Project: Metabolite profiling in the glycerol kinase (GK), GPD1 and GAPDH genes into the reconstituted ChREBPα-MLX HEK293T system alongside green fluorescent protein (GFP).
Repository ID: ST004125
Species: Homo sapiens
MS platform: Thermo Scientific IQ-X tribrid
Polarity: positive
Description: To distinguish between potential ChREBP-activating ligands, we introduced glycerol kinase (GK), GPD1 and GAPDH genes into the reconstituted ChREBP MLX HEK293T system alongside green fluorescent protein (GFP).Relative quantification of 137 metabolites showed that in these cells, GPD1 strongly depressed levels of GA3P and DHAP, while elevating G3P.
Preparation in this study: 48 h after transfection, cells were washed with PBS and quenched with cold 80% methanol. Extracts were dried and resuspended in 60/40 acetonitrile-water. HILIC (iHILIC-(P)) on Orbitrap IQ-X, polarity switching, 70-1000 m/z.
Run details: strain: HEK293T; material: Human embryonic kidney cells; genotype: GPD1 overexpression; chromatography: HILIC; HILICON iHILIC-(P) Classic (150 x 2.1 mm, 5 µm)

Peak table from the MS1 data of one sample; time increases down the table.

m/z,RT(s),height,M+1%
369.214,216,4.5e4,-
157.134,216,4.4e4,-
261.121,216,3.7e4,-
298.140,216,3.6e4,-
237.196,216,3.6e4,-
290.269,216,3.4e4,-
759.573,216,3.3e4,-
295.048,218,1.6e5,-
319.139,218,1.1e5,-
223.027,218,1.1e5,-
202.065,218,8.9e4,-
205.029,218,6.2e4,-
151.006,218,6.0e4,-
326.378,218,5.6e4,-
76.039,218,5.0e4,-
195.061,218,3.7e4,-
206.085,218,3.5e4,-
141.113,219,3.3e4,-
312.131,221,3.5e5,13
86.096,221,3.2e5,-
232.136,221,2.9e5,12
238.108,221,8.8e4,-
231.139,221,8.5e4,-
180.088,221,6.7e4,-
192.087,221,5.3e4,-
160.114,221,4.5e4,-
361.215,221,4.2e4,-
246.134,221,3.6e4,-
350.087,221,3.6e4,-
421.174,221,3.5e4,-
144.982,222,4.6e5,5
162.076,222,3.7e5,-
124.087,222,3.3e5,-
377.146,222,3.0e5,20
99.055,222,2.8e5,-
125.071,222,2.6e5,10
158.154,222,1.8e5,11
194.154,222,1.5e5,-
212.165,222,1.0e5,-
264.144,222,8.3e4,-
